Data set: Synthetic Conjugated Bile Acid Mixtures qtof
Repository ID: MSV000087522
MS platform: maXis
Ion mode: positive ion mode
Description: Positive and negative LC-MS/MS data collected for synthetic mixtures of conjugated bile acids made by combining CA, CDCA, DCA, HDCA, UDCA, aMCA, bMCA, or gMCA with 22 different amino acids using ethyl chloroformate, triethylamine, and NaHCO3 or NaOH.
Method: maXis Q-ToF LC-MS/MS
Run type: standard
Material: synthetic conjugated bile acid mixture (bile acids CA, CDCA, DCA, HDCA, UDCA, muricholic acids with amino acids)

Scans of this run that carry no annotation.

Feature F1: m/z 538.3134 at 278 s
BEGIN PEAKS
91.114: 34
144.066: 43
161.091: 47
161.138: 49
166.056: 97
199.084: 25
215.184: 28
289.109: 27
310.163: 27
335.118: 27
339.271: 75
386.789: 32
450.292: 27
458.261: 29
476.278: 304
476.333: 32
477.277: 79
494.286: 442
495.288: 149
500.343: 45
520.307: 35
538.314: 1000
END PEAKS

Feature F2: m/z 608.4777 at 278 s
BEGIN PEAKS
118.084: 52
144.104: 48
148.062: 46
169.057: 41
175.115: 41
194.065: 52
213.123: 48
295.119: 51
416.420: 49
430.896: 63
459.361: 59
463.225: 52
470.260: 65
472.269: 51
474.225: 43
488.273: 44
508.234: 70
538.317: 250
539.314: 86
541.725: 46
544.329: 43
608.477: 1000
END PEAKS

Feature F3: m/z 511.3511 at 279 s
BEGIN PEAKS
110.070: 19
131.090: 26
133.107: 13
134.043: 37
142.049: 99
147.119: 37
156.075: 22
158.082: 20
161.136: 28
201.170: 15
212.135: 15
229.159: 23
297.183: 13
339.266: 16
426.294: 16
443.795: 14
452.248: 32
454.331: 20
470.265: 76
491.306: 14
506.288: 17
511.353: 1000
END PEAKS

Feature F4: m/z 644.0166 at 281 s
BEGIN PEAKS
105.070: 98
107.087: 123
152.069: 311
176.156: 155
199.155: 144
201.168: 125
215.181: 172
223.054: 139
229.194: 139
269.062: 1000
271.084: 136
297.250: 109
339.276: 270
341.041: 101
457.189: 104
511.358: 131
528.252: 172
607.328: 600
608.337: 193
625.328: 153
626.329: 104
644.011: 651
END PEAKS

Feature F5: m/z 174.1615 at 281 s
BEGIN PEAKS
84.078: 74
84.958: 51
86.097: 144
89.940: 74
90.902: 118
91.054: 58
108.913: 111
116.934: 86
117.070: 72
122.018: 86
129.102: 1000
133.926: 167
136.088: 69
END PEAKS

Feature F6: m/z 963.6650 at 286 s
BEGIN PEAKS
152.071: 63
181.052: 48
198.079: 403
199.081: 41
339.270: 197
340.276: 55
536.338: 1000
537.342: 316
538.343: 79
554.348: 208
555.352: 57
572.359: 142
573.362: 43
END PEAKS

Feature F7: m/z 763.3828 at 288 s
BEGIN PEAKS
149.132: 66
160.062: 65
175.151: 90
208.048: 87
229.158: 88
254.052: 123
321.266: 222
322.262: 73
326.072: 131
339.271: 415
340.267: 80
343.098: 442
344.108: 103
389.103: 1000
390.107: 221
391.105: 90
426.303: 135
681.364: 72
727.360: 287
728.358: 139
729.353: 81
745.386: 155
END PEAKS

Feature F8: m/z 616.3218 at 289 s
BEGIN PEAKS
125.992: 96
133.105: 90
289.948: 85
291.942: 85
311.953: 121
331.960: 128
339.272: 109
381.258: 81
391.984: 90
393.966: 99
413.972: 112
415.346: 90
455.992: 107
457.981: 121
475.998: 250
477.986: 141
486.326: 83
531.399: 94
540.007: 503
558.014: 123
613.346: 103
616.323: 1000
END PEAKS

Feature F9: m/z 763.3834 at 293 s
BEGIN PEAKS
208.043: 44
215.181: 78
237.022: 90
254.051: 140
321.263: 139
339.271: 292
340.274: 58
343.059: 89
343.097: 541
344.100: 150
389.103: 1000
390.108: 151
391.103: 57
592.307: 96
681.354: 84
709.358: 63
727.360: 344
728.363: 122
729.370: 51
745.378: 47
END PEAKS

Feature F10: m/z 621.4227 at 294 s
BEGIN PEAKS
158.094: 70
175.122: 100
393.975: 76
415.973: 51
455.988: 47
476.001: 61
477.992: 118
496.354: 53
531.392: 1000
532.396: 331
533.397: 69
540.007: 273
558.016: 96
621.423: 647
END PEAKS

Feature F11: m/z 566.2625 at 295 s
BEGIN PEAKS
101.073: 68
130.051: 72
150.059: 70
166.093: 76
196.058: 89
248.159: 76
334.169: 66
343.130: 68
360.090: 81
482.240: 133
484.272: 66
485.193: 62
485.294: 56
486.346: 62
508.300: 1000
509.306: 320
510.314: 115
520.289: 72
522.317: 66
530.312: 60
563.317: 103
564.324: 62
END PEAKS

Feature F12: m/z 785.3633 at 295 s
BEGIN PEAKS
110.876: 16
324.055: 71
325.051: 21
327.072: 15
365.073: 16
411.089: 71
412.089: 20
413.074: 20
475.213: 17
484.291: 19
485.309: 16
508.299: 38
509.318: 15
524.260: 15
667.342: 55
668.339: 34
668.438: 15
669.345: 21
739.316: 16
767.347: 23
768.361: 18
785.363: 1000
END PEAKS

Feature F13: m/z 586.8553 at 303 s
BEGIN PEAKS
136.075: 144
138.104: 139
145.101: 131
161.133: 144
182.084: 713
212.097: 154
215.186: 144
228.099: 718
339.274: 337
509.300: 250
520.343: 1000
521.347: 386
536.289: 185
538.356: 129
551.335: 299
553.287: 436
571.301: 210
576.305: 151
577.299: 206
581.330: 888
582.331: 290
584.369: 208
END PEAKS

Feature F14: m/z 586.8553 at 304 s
BEGIN PEAKS
110.071: 208
175.153: 244
182.085: 407
195.064: 125
198.079: 132
212.091: 147
215.178: 274
228.104: 695
229.105: 142
332.187: 154
339.269: 648
340.277: 125
501.353: 163
520.345: 1000
521.350: 270
536.292: 156
545.335: 151
551.331: 168
553.298: 135
581.331: 447
582.330: 258
584.376: 579
END PEAKS

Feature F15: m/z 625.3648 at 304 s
BEGIN PEAKS
182.094: 42
250.083: 73
393.973: 56
475.996: 69
477.990: 84
540.007: 194
541.005: 55
558.017: 54
622.028: 1000
623.030: 307
623.364: 129
625.367: 96
END PEAKS

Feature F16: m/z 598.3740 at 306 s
BEGIN PEAKS
156.079: 65
182.094: 373
184.111: 40
227.103: 164
228.101: 1000
229.104: 42
566.359: 70
584.370: 199
END PEAKS

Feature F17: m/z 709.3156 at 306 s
BEGIN PEAKS
205.129: 7
214.021: 14
215.180: 8
248.006: 27
289.031: 12
313.055: 14
323.165: 8
335.038: 122
336.044: 16
337.032: 17
414.266: 6
484.305: 58
485.317: 8
516.268: 12
518.292: 44
519.296: 11
591.304: 11
651.320: 6
663.273: 12
691.298: 26
692.307: 10
709.316: 1000
END PEAKS

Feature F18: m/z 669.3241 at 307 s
BEGIN PEAKS
86.094: 125
135.117: 116
159.093: 170
175.153: 135
192.035: 224
194.051: 136
201.168: 148
224.010: 121
267.015: 142
267.047: 324
313.057: 1000
321.262: 136
322.264: 252
337.255: 157
339.269: 759
340.274: 153
458.275: 224
459.285: 135
601.389: 117
605.290: 112
651.314: 333
653.306: 112
END PEAKS

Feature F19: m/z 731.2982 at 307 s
BEGIN PEAKS
238.022: 34
269.992: 47
357.020: 29
506.290: 229
507.288: 95
509.294: 24
525.368: 30
540.278: 27
572.253: 103
573.254: 53
600.339: 31
613.256: 46
623.366: 30
631.271: 25
642.281: 27
649.264: 27
681.234: 24
685.279: 97
686.250: 32
687.246: 36
696.751: 25
731.296: 1000
END PEAKS

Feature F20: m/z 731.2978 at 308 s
BEGIN PEAKS
238.010: 43
265.993: 24
269.987: 39
282.278: 20
311.012: 36
357.016: 56
381.422: 20
442.302: 22
506.286: 174
507.291: 48
540.271: 43
556.375: 27
572.251: 54
573.246: 34
574.254: 28
601.377: 27
631.288: 19
649.224: 19
650.196: 20
685.256: 62
686.263: 24
731.299: 1000
END PEAKS

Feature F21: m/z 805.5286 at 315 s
BEGIN PEAKS
116.070: 130
313.131: 66
313.157: 49
315.179: 52
319.192: 59
321.213: 54
454.333: 1000
455.338: 411
456.344: 110
457.345: 55
472.343: 378
473.352: 98
490.357: 674
491.358: 206
512.333: 233
513.331: 55
513.490: 73
615.395: 198
616.404: 119
631.359: 152
649.367: 83
650.376: 52
END PEAKS

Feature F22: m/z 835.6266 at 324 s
BEGIN PEAKS
118.086: 44
339.272: 91
357.281: 1000
358.285: 271
375.291: 64
456.349: 607
457.352: 188
474.359: 240
475.362: 81
492.370: 130
493.374: 43
END PEAKS

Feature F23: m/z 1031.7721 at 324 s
BEGIN PEAKS
339.270: 58
357.281: 1000
358.285: 251
375.291: 177
376.295: 46
456.349: 487
457.352: 151
474.359: 375
475.364: 117
492.370: 383
493.373: 112
END PEAKS

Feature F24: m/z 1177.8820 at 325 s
BEGIN PEAKS
339.271: 47
357.281: 1000
358.284: 256
375.291: 112
END PEAKS

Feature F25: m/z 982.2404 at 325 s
BEGIN PEAKS
339.270: 68
357.281: 1000
358.285: 257
375.292: 160
376.295: 44
456.349: 264
457.350: 77
474.359: 135
475.361: 40
492.369: 82
END PEAKS

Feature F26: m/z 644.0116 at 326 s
BEGIN PEAKS
93.069: 174
107.082: 103
133.100: 124
135.043: 126
135.119: 192
147.119: 134
161.136: 109
175.151: 107
177.127: 118
224.096: 729
231.170: 120
253.075: 165
265.199: 105
270.101: 1000
271.098: 236
283.242: 174
319.246: 107
321.257: 186
322.266: 124
339.273: 500
340.268: 149
608.360: 122
END PEAKS

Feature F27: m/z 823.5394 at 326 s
BEGIN PEAKS
149.134: 53
333.169: 191
335.174: 47
339.282: 58
357.250: 65
357.283: 194
358.278: 82
413.237: 228
414.241: 76
415.282: 46
431.247: 420
432.252: 83
437.267: 172
438.267: 58
449.258: 542
450.257: 106
467.269: 1000
468.273: 151
787.515: 76
788.521: 61
805.530: 53
823.545: 170
END PEAKS

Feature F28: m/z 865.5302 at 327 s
BEGIN PEAKS
80.945: 1000
82.942: 351
83.018: 56
198.103: 58
321.170: 44
339.266: 44
357.281: 217
415.284: 238
416.287: 58
437.271: 69
467.268: 149
473.243: 830
474.245: 173
475.241: 221
476.249: 54
536.339: 107
546.318: 58
548.313: 59
602.837: 51
805.532: 46
806.535: 48
823.534: 100
END PEAKS

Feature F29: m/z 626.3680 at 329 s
BEGIN PEAKS
135.118: 41
175.148: 92
224.095: 182
270.098: 279
271.104: 41
321.255: 55
329.957: 52
332.962: 42
336.952: 45
339.271: 69
357.278: 68
358.289: 56
394.971: 57
431.254: 81
449.254: 48
455.989: 47
478.988: 81
541.008: 177
608.359: 72
622.033: 57
623.029: 1000
624.036: 201
END PEAKS

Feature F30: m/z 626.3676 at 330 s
BEGIN PEAKS
107.085: 43
125.992: 55
215.185: 44
224.095: 192
232.062: 84
253.070: 51
270.101: 410
311.947: 46
321.261: 57
339.266: 144
357.279: 83
414.980: 51
416.979: 61
455.986: 54
477.002: 45
477.984: 62
540.004: 59
541.005: 184
542.032: 51
608.357: 60
623.031: 1000
624.028: 163
END PEAKS

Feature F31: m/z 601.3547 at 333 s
BEGIN PEAKS
128.954: 100
152.074: 44
160.046: 27
163.147: 32
182.087: 30
192.058: 26
199.084: 35
199.153: 29
200.955: 22
210.054: 39
213.015: 42
227.086: 220
228.101: 29
281.140: 26
315.147: 22
337.168: 28
398.723: 30
415.171: 25
485.323: 24
558.038: 28
599.345: 29
601.363: 1000
END PEAKS

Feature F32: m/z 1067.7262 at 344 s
BEGIN PEAKS
528.367: 632
529.371: 202
562.351: 1000
563.353: 332
564.356: 73
END PEAKS

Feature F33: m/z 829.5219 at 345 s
BEGIN PEAKS
120.080: 76
166.088: 294
339.271: 190
340.268: 50
504.348: 1000
505.349: 338
522.359: 244
523.362: 123
540.371: 175
541.373: 43
560.306: 54
561.315: 48
562.345: 74
578.305: 46
596.324: 50
END PEAKS

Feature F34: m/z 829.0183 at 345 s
BEGIN PEAKS
120.082: 87
166.088: 474
205.096: 59
210.076: 51
291.124: 62
321.262: 73
339.271: 145
357.246: 49
504.349: 1000
505.351: 517
506.341: 52
522.358: 335
523.357: 77
528.361: 69
540.361: 88
541.375: 83
560.309: 56
562.346: 71
562.370: 77
563.374: 121
578.322: 68
585.322: 64
END PEAKS

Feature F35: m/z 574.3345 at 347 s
BEGIN PEAKS
132.084: 143
146.061: 147
147.120: 110
159.094: 254
177.141: 90
177.166: 88
188.072: 410
188.156: 88
189.074: 114
205.100: 112
229.169: 68
233.133: 66
257.168: 64
285.223: 68
321.275: 88
382.321: 107
484.308: 1000
485.307: 333
513.761: 75
527.320: 86
560.284: 92
574.341: 110
END PEAKS

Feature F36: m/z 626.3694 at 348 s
BEGIN PEAKS
133.099: 112
135.119: 98
161.135: 215
163.115: 98
163.148: 100
175.148: 133
201.166: 183
224.095: 189
229.160: 83
321.263: 183
339.269: 214
340.272: 82
414.990: 85
477.002: 103
478.984: 93
541.008: 154
585.341: 150
596.328: 153
608.357: 89
622.038: 88
623.031: 1000
624.034: 280
END PEAKS

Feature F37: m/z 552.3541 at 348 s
BEGIN PEAKS
106.049: 699
121.104: 203
133.104: 207
145.101: 190
161.134: 290
163.153: 166
175.148: 170
177.131: 216
188.098: 190
201.164: 360
215.183: 199
227.183: 201
229.161: 177
257.197: 168
321.258: 491
322.261: 205
334.208: 181
339.271: 727
340.271: 188
444.315: 585
445.312: 327
550.349: 1000
END PEAKS

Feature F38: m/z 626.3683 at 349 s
BEGIN PEAKS
95.084: 107
133.104: 107
147.117: 139
152.073: 113
159.118: 136
161.134: 111
175.113: 86
177.131: 94
189.128: 90
211.150: 87
215.182: 106
224.059: 90
224.095: 158
339.272: 209
541.007: 203
559.016: 170
562.317: 137
596.333: 89
608.361: 170
609.361: 119
623.034: 1000
624.031: 246
END PEAKS

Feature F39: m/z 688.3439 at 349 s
BEGIN PEAKS
124.050: 60
131.086: 89
136.081: 64
179.070: 69
201.172: 78
267.049: 66
279.120: 76
347.188: 64
385.199: 76
437.194: 124
528.317: 64
562.363: 71
584.297: 112
585.348: 62
595.365: 62
642.300: 572
643.308: 240
644.303: 76
649.326: 78
655.857: 73
685.309: 64
688.342: 1000
END PEAKS

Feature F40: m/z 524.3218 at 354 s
BEGIN PEAKS
95.086: 201
107.085: 395
135.119: 331
147.118: 311
150.059: 422
159.117: 187
161.136: 352
166.086: 199
175.149: 356
177.129: 329
187.157: 201
189.165: 183
201.165: 486
213.167: 269
231.178: 274
239.182: 258
317.085: 352
321.260: 625
322.272: 226
339.271: 1000
340.273: 212
488.325: 212
END PEAKS

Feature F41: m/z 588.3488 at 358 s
BEGIN PEAKS
107.093: 69
127.052: 53
150.135: 78
152.068: 59
168.070: 65
187.011: 67
208.894: 65
214.071: 65
232.054: 63
243.127: 59
274.889: 63
344.160: 76
352.924: 65
370.076: 63
451.191: 53
452.076: 55
480.307: 80
498.322: 1000
499.326: 342
550.354: 76
558.015: 71
585.337: 122
END PEAKS

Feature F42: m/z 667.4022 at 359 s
BEGIN PEAKS
107.089: 360
121.104: 460
185.094: 370
188.072: 780
203.150: 440
205.103: 540
213.102: 370
239.191: 340
241.136: 320
274.053: 320
282.232: 320
309.110: 330
309.265: 470
322.823: 400
337.251: 730
408.892: 370
520.313: 860
541.338: 1000
548.337: 590
551.347: 560
610.340: 720
648.292: 380
END PEAKS

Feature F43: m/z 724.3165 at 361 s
BEGIN PEAKS
642.304: 170
688.342: 1000
689.350: 399
690.354: 159
END PEAKS

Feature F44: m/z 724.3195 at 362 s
BEGIN PEAKS
642.300: 143
688.341: 1000
689.342: 450
690.349: 126
691.363: 51
700.337: 41
END PEAKS

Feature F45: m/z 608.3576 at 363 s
BEGIN PEAKS
107.084: 433
135.123: 305
152.072: 390
159.118: 524
162.132: 213
163.114: 500
163.150: 293
172.116: 311
173.136: 213
175.154: 281
178.136: 226
180.105: 415
201.166: 293
215.183: 500
224.095: 951
252.089: 323
256.220: 238
321.264: 287
339.270: 549
453.248: 342
562.330: 445
566.249: 1000
END PEAKS

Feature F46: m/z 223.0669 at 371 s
BEGIN PEAKS
94.069: 309
138.058: 596
140.113: 213
152.079: 255
153.004: 617
165.037: 340
183.153: 340
191.003: 840
192.004: 468
192.997: 330
194.083: 213
207.034: 532
209.014: 1000
210.017: 351
211.019: 362
END PEAKS

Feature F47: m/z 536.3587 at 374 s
BEGIN PEAKS
90.054: 635
107.084: 212
120.082: 193
159.118: 203
161.135: 481
166.088: 382
175.150: 286
177.127: 286
182.084: 224
189.166: 205
201.168: 218
213.164: 197
215.184: 361
239.183: 216
252.157: 183
257.195: 311
297.263: 191
321.264: 442
339.272: 1000
340.274: 201
428.319: 508
504.353: 203
END PEAKS

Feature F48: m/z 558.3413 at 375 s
BEGIN PEAKS
104.058: 81
111.045: 79
120.083: 193
121.086: 211
136.081: 79
145.101: 90
161.131: 121
180.107: 108
181.105: 105
188.070: 327
255.180: 92
281.130: 79
322.260: 119
392.286: 81
396.276: 86
440.324: 75
468.311: 1000
469.312: 499
470.321: 163
506.352: 79
544.338: 134
545.346: 101
END PEAKS

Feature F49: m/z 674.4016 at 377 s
BEGIN PEAKS
110.071: 132
156.079: 108
182.095: 477
228.100: 1000
229.101: 110
239.182: 60
339.273: 96
465.341: 70
566.357: 177
567.374: 45
583.370: 819
584.375: 369
585.372: 242
674.402: 256
END PEAKS

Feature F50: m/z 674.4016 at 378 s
BEGIN PEAKS
110.072: 65
138.103: 60
156.078: 116
182.095: 541
183.096: 91
200.066: 84
228.101: 1000
229.103: 89
230.102: 47
566.356: 92
583.368: 582
584.372: 365
585.379: 122
674.393: 150
END PEAKS

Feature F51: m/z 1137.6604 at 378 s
BEGIN PEAKS
254.050: 134
321.263: 182
339.272: 548
340.286: 91
343.098: 188
389.104: 204
592.313: 100
681.359: 126
709.351: 341
727.360: 1000
728.370: 345
729.361: 92
745.371: 506
746.381: 160
1065.615: 108
1083.642: 169
1084.622: 177
1101.660: 217
1102.644: 182
1119.648: 138
1120.659: 111
1137.645: 103
END PEAKS

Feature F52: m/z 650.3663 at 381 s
BEGIN PEAKS
84.079: 12
126.967: 7
149.132: 9
176.153: 7
187.012: 30
231.109: 8
243.138: 16
247.133: 8
249.185: 8
261.191: 7
322.268: 8
339.275: 15
371.292: 16
486.374: 14
514.343: 8
532.339: 108
533.341: 21
534.352: 11
604.317: 9
632.351: 18
647.415: 8
650.367: 1000
END PEAKS

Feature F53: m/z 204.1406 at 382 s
BEGIN PEAKS
107.073: 37
145.062: 22
147.075: 30
147.104: 25
174.092: 107
175.090: 24
188.110: 424
189.118: 542
190.120: 77
204.141: 1000
END PEAKS

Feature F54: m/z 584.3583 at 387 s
BEGIN PEAKS
120.082: 59
339.271: 57
494.325: 565
495.330: 156
496.341: 1000
497.345: 475
END PEAKS

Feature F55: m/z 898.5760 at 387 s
BEGIN PEAKS
84.078: 149
339.270: 417
340.274: 145
422.343: 144
444.311: 219
485.375: 697
486.382: 271
503.387: 313
823.633: 639
824.635: 391
825.640: 168
841.644: 917
842.646: 801
843.654: 202
859.651: 1000
860.660: 748
861.655: 225
874.594: 148
877.661: 569
878.674: 259
895.676: 246
896.682: 210
END PEAKS

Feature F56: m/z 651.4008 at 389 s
BEGIN PEAKS
135.119: 43
146.061: 60
159.094: 214
161.135: 71
175.150: 73
188.073: 1000
189.077: 114
201.166: 44
205.100: 570
206.103: 73
213.168: 44
321.260: 154
339.271: 206
340.273: 99
543.359: 216
END PEAKS

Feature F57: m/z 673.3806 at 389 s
BEGIN PEAKS
227.079: 112
583.349: 1000
584.352: 414
585.353: 108
673.383: 115
END PEAKS

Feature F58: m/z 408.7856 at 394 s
BEGIN PEAKS
81.069: 230
95.084: 385
119.084: 276
121.100: 222
122.027: 473
133.106: 426
135.119: 375
147.116: 357
159.116: 240
161.133: 597
163.148: 284
175.110: 222
175.147: 644
189.164: 214
201.164: 1000
215.179: 450
217.195: 202
265.201: 207
321.257: 388
339.266: 380
340.276: 253
359.238: 214
END PEAKS

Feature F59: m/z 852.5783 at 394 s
BEGIN PEAKS
76.019: 113
122.027: 87
149.132: 54
159.118: 59
161.135: 55
175.150: 81
189.170: 50
201.166: 85
321.259: 241
339.271: 885
340.273: 244
442.281: 171
443.276: 55
460.288: 1000
461.293: 234
462.288: 71
478.300: 131
479.308: 51
798.550: 163
799.550: 118
816.553: 95
817.563: 64
END PEAKS

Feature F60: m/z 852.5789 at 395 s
BEGIN PEAKS
76.020: 169
161.133: 108
175.151: 61
189.165: 103
191.148: 57
201.170: 69
215.180: 87
321.264: 296
339.271: 1000
340.273: 207
414.283: 76
442.281: 197
460.291: 928
461.291: 257
462.281: 110
462.337: 59
478.296: 117
798.554: 183
799.550: 57
800.575: 69
816.560: 92
834.568: 96
END PEAKS

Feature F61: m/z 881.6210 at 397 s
BEGIN PEAKS
133.063: 514
161.133: 49
201.167: 111
215.106: 43
321.260: 157
339.270: 337
340.272: 57
357.282: 71
454.295: 207
455.299: 49
471.322: 1000
472.324: 336
473.324: 89
489.330: 63
827.636: 63
845.635: 63
846.602: 50
863.615: 70
END PEAKS

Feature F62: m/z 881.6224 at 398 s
BEGIN PEAKS
133.062: 209
147.121: 58
175.149: 50
321.262: 163
339.272: 299
340.274: 71
342.265: 44
454.301: 232
455.302: 106
471.323: 1000
472.325: 239
473.327: 59
489.373: 44
809.626: 56
810.614: 54
827.567: 45
827.622: 88
828.641: 49
845.618: 54
846.630: 48
863.644: 59
864.628: 54
END PEAKS

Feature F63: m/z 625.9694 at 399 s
BEGIN PEAKS
340.270: 46
356.301: 49
467.324: 66
541.005: 96
557.382: 45
622.028: 315
623.033: 1000
624.033: 205
END PEAKS
